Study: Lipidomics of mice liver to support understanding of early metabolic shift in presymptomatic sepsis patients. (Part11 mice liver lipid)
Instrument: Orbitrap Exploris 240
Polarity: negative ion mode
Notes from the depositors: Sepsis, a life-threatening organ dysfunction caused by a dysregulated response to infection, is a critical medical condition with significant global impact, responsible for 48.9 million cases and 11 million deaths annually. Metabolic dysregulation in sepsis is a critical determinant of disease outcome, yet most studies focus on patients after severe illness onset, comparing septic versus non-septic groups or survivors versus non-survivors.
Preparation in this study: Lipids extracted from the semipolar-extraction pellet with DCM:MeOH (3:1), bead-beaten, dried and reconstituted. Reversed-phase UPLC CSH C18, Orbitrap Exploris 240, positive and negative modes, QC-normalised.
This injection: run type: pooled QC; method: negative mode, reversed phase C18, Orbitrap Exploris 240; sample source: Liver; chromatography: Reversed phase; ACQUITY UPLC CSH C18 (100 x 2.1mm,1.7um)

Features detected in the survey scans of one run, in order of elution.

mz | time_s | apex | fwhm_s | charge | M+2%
742.161 | 482 | 8.3e5 | 6 | - | -
767.533 | 482 | 7.9e5 | 10 | - | -
1035.090 | 482 | 6.3e5 | 14 | - | -
937.181 | 482 | 5.8e5 | 6 | 1 | 66
1045.116 | 482 | 5.8e5 | 17 | - | -
390.094 | 482 | 5.2e5 | 6 | - | -
955.126 | 482 | 4.9e5 | 8 | - | -
822.480 | 482 | 4.6e5 | 8 | - | -
993.201 | 482 | 4.2e5 | 12 | - | -
1092.103 | 482 | 4.0e5 | 16 | 1 | -
1065.118 | 482 | 3.9e5 | 7 | - | -
1091.106 | 482 | 3.5e5 | 14 | - | -
730.178 | 482 | 3.3e5 | 12 | - | -
1035.158 | 482 | 3.0e5 | 10 | - | -
765.480 | 482 | 2.9e5 | 10 | - | -
878.505 | 482 | 2.8e5 | 9 | - | -
1013.231 | 482 | 2.7e5 | 8 | - | -
655.159 | 482 | 2.4e5 | 7 | - | -
741.160 | 483 | 9.4e5 | 8 | - | -
997.196 | 483 | 3.1e5 | 9 | - | -
595.100 | 483 | 3.0e5 | 6 | - | -
1078.112 | 483 | 2.8e5 | 11 | - | -
963.472 | 483 | 4.9e5 | 9 | - | -
787.165 | 483 | 4.4e5 | 8 | - | -
582.068 | 483 | 2.8e5 | 9 | - | -
989.150 | 483 | 2.7e5 | 8 | - | -
974.218 | 483 | 2.4e5 | 8 | - | -
894.481 | 484 | 1.4e6 | 10 | 1 | 23
203.087 | 484 | 9.8e5 | 16 | - | -
900.498 | 484 | 7.2e5 | 10 | 1 | -
862.490 | 484 | 4.7e5 | 8 | 1 | -
1075.178 | 484 | 3.1e5 | 10 | - | -
1101.132 | 484 | 2.7e5 | 7 | - | -
887.564 | 485 | 1.4e6 | 8 | 1 | 20
201.071 | 485 | 5.2e5 | 14 | - | -
840.575 | 485 | 4.8e5 | 9 | - | -
203.074 | 485 | 4.8e5 | 16 | - | -
812.128 | 485 | 3.8e5 | 8 | - | -
813.126 | 485 | 3.6e5 | 9 | - | -
848.486 | 485 | 3.1e5 | 12 | - | -
744.227 | 486 | 1.1e6 | 9 | 1 | -
773.532 | 486 | 3.5e5 | 11 | - | -
671.098 | 487 | 9.5e5 | 8 | 1 | 51
744.051 | 487 | 8.8e5 | 9 | - | -
653.086 | 487 | 1.2e6 | 9 | - | -
1480.036 | 487 | 3.3e5 | 6 | - | -
744.026 | 487 | 3.3e5 | 5 | - | -
865.592 | 487 | 2.9e5 | 8 | - | -
980.439 | 487 | 2.6e5 | 10 | - | -
796.598 | 487 | 2.1e5 | 10 | - | -
852.575 | 488 | 1.3e6 | 16 | 1 | -
654.086 | 488 | 8.1e5 | 8 | 1 | -
774.535 | 488 | 3.3e5 | 5 | - | -
595.125 | 488 | 2.0e5 | 7 | - | -
892.172 | 488 | 1.1e6 | 11 | - | -
746.048 | 488 | 3.7e5 | 7 | - | -
851.486 | 488 | 3.2e5 | 8 | - | -
858.186 | 488 | 2.4e5 | 5 | - | -
923.078 | 489 | 1.2e6 | 10 | - | -
936.105 | 489 | 7.5e5 | 5 | 1 | -
811.127 | 489 | 5.1e5 | 9 | - | -
994.172 | 489 | 1.8e5 | 8 | - | -
859.184 | 490 | 7.2e5 | 10 | 1 | 109
812.474 | 490 | 3.9e5 | 8 | - | -
918.206 | 490 | 3.8e5 | 8 | 1 | 72
1046.113 | 490 | 2.4e5 | 7 | - | -
918.472 | 490 | 2.3e5 | 6 | - | -
762.507 | 490 | 2.1e5 | 6 | - | -
959.536 | 490 | 2.1e5 | 9 | - | -
844.465 | 490 | 1.3e6 | 9 | 1 | -
952.180 | 490 | 6.8e5 | 8 | - | -
790.558 | 490 | 4.3e5 | 10 | - | -
1430.021 | 490 | 3.8e5 | 5 | 1 | -
982.088 | 490 | 3.0e5 | 7 | 1 | 66
714.147 | 490 | 2.6e5 | 12 | - | -
1101.050 | 490 | 2.4e5 | 7 | 1 | -
834.451 | 490 | 2.4e5 | 5 | - | -
788.523 | 490 | 2.3e5 | 9 | - | -
791.547 | 490 | 2.2e5 | 11 | - | -
1043.180 | 490 | 1.5e5 | 5 | - | -
879.194 | 491 | 1.4e6 | 7 | 1 | 66
912.454 | 491 | 7.5e5 | 9 | 1 | -
850.482 | 491 | 5.4e5 | 9 | - | -
897.565 | 491 | 4.9e5 | 9 | - | -
1056.044 | 491 | 3.4e5 | 7 | - | -
974.422 | 491 | 3.2e5 | 5 | - | -
1026.520 | 491 | 2.8e5 | 9 | - | -
993.171 | 491 | 2.5e5 | 6 | - | -
964.551 | 491 | 2.5e5 | 9 | 1 | -
1164.105 | 491 | 2.1e5 | 5 | 1 | -
789.526 | 491 | 1.9e5 | 7 | - | -
1102.130 | 491 | 1.8e5 | 5 | - | -
935.107 | 492 | 1.5e6 | 6 | - | -
922.077 | 492 | 1.4e6 | 9 | - | -
810.566 | 492 | 2.9e5 | 9 | - | -
772.465 | 492 | 2.9e5 | 8 | - | -
1058.042 | 492 | 2.1e5 | 7 | - | -
799.481 | 492 | 2.1e5 | 4 | - | -
880.537 | 492 | 1.9e5 | 7 | - | -
790.539 | 492 | 3.9e5 | 8 | - | -
1145.094 | 492 | 2.3e5 | 7 | - | -
896.562 | 493 | 8.9e5 | 10 | - | -
958.534 | 493 | 4.2e5 | 10 | - | -
1146.097 | 493 | 2.9e5 | 8 | 1 | -
1055.044 | 493 | 2.5e5 | 8 | - | -
1103.052 | 493 | 2.1e5 | 7 | - | -
1027.522 | 493 | 1.6e5 | 6 | - | -
826.559 | 493 | 1.4e5 | 16 | - | -
595.100 | 494 | 9.7e5 | 8 | 1 | 42
713.145 | 494 | 3.8e5 | 14 | - | -
818.547 | 494 | 3.2e5 | 10 | 1 | -
1132.134 | 494 | 3.1e5 | 7 | 1 | 68
879.119 | 494 | 2.9e5 | 7 | 1 | 20
1057.043 | 494 | 2.7e5 | 7 | - | -
1131.133 | 494 | 2.5e5 | 8 | - | -
967.174 | 494 | 2.5e5 | 20 | 1 | 86
715.146 | 494 | 2.0e5 | 11 | 1 | -
902.114 | 494 | 7.4e5 | 6 | - | -
235.926 | 494 | 3.4e5 | 3 | - | -
249.978 | 494 | 3.4e5 | 3 | - | -
876.479 | 494 | 2.0e5 | 9 | - | -
239.950 | 494 | 1.8e5 | 3 | - | -
814.501 | 494 | 1.7e5 | 8 | - | -
1065.210 | 494 | 1.4e5 | 10 | - | -
1085.128 | 495 | 4.8e5 | 10 | 1 | 92
445.084 | 495 | 3.5e5 | 8 | 1 | -
757.191 | 495 | 3.4e5 | 9 | 1 | 68
829.194 | 495 | 2.1e5 | 7 | 1 | 54
803.105 | 495 | 1.5e5 | 14 | - | -
1081.170 | 495 | 1.4e5 | 14 | - | -
875.158 | 496 | 1.3e6 | 13 | 1 | 18
793.169 | 496 | 8.3e5 | 7 | 1 | 103
892.085 | 496 | 7.2e5 | 7 | 1 | 69
878.123 | 496 | 2.4e5 | 18 | - | -
884.053 | 496 | 1.9e5 | 7 | - | -
1083.157 | 496 | 1.5e5 | 23 | 1 | -
1092.106 | 496 | 1.4e5 | 19 | - | -
820.186 | 496 | 4.9e5 | 10 | 1 | 53
937.181 | 497 | 7.9e5 | 9 | 1 | 84
568.495 | 497 | 2.9e5 | 8 | - | -
1006.167 | 497 | 2.4e5 | 10 | - | -
899.565 | 498 | 3.3e5 | 9 | 1 | -
1055.155 | 498 | 2.2e5 | 8 | 1 | 31
882.056 | 498 | 1.6e5 | 7 | 1 | -
1007.151 | 499 | 3.8e5 | 10 | 1 | 65
1005.166 | 499 | 2.5e5 | 9 | - | -
929.132 | 500 | 3.3e5 | 10 | 1 | -
843.167 | 500 | 2.3e5 | 8 | 1 | 68
931.139 | 500 | 3.9e5 | 15 | - | -
963.120 | 500 | 2.7e5 | 8 | 1 | 89
897.147 | 500 | 2.3e5 | 8 | - | -
893.162 | 501 | 1.3e6 | 22 | 1 | 74
933.128 | 502 | 3.2e5 | 13 | 1 | -
896.151 | 502 | 4.6e5 | 9 | - | -
812.544 | 502 | 1.7e5 | 10 | 1 | -
219.845 | 503 | 4.1e5 | 42 | - | -
791.541 | 503 | 1.9e5 | 9 | - | -
776.523 | 503 | 1.1e6 | 9 | 1 | 18
817.579 | 503 | 2.8e5 | 11 | - | -
932.148 | 503 | 1.8e5 | 14 | - | -
840.575 | 504 | 9.8e5 | 10 | 1 | -
817.157 | 504 | 8.1e5 | 9 | 1 | 63
938.468 | 504 | 4.9e5 | 11 | 1 | 21
727.108 | 504 | 4.5e5 | 8 | 1 | 60
1000.439 | 504 | 1.8e5 | 9 | 1 | -
860.468 | 504 | 1.4e5 | 11 | - | -
870.481 | 505 | 8.5e5 | 11 | 1 | 17
876.498 | 505 | 4.4e5 | 11 | 1 | 16
790.537 | 505 | 3.7e5 | 10 | - | -
1006.455 | 505 | 2.2e5 | 11 | 1 | 25
855.132 | 505 | 2.1e5 | 13 | - | -
853.134 | 505 | 1.8e5 | 13 | 1 | -
856.597 | 505 | 1.8e5 | 14 | - | -
803.196 | 505 | 3.2e5 | 8 | 1 | 57
902.496 | 505 | 1.7e5 | 9 | - | -
816.576 | 506 | 5.2e5 | 12 | - | -
838.491 | 506 | 2.2e5 | 11 | - | -
842.582 | 506 | 1.6e5 | 11 | - | -
944.485 | 506 | 1.5e5 | 10 | - | -
854.591 | 507 | 1.1e6 | 14 | 1 | -
798.482 | 507 | 2.5e5 | 11 | - | -
824.484 | 507 | 1.4e5 | 11 | - | -
1118.009 | 507 | 1.4e5 | 7 | - | -
953.123 | 507 | 5.6e5 | 9 | 1 | 85
863.162 | 507 | 3.2e5 | 8 | 1 | 77
935.116 | 507 | 2.9e5 | 13 | 1 | 73
922.578 | 507 | 1.4e5 | 13 | - | -
981.117 | 508 | 1.6e5 | 7 | 1 | 56
1097.086 | 509 | 6.7e5 | 9 | 1 | 95
772.528 | 509 | 4.1e5 | 11 | 1 | 14
1107.980 | 510 | 1.8e5 | 17 | 1 | 61
288.936 | 513 | 2.5e5 | 74 | - | -
372.901 | 515 | 2.0e5 | 46 | - | -
1023.091 | 517 | 2.3e5 | 17 | 1 | 87
812.581 | 517 | 2.8e5 | 10 | 1 | 14
440.889 | 517 | 2.5e5 | 47 | - | -
570.846 | 517 | 1.4e5 | 41 | - | -
310.931 | 518 | 2.1e5 | 46 | - | -
878.591 | 519 | 2.3e5 | 11 | 1 | -
1126.210 | 519 | 1.4e5 | 9 | 1 | 64
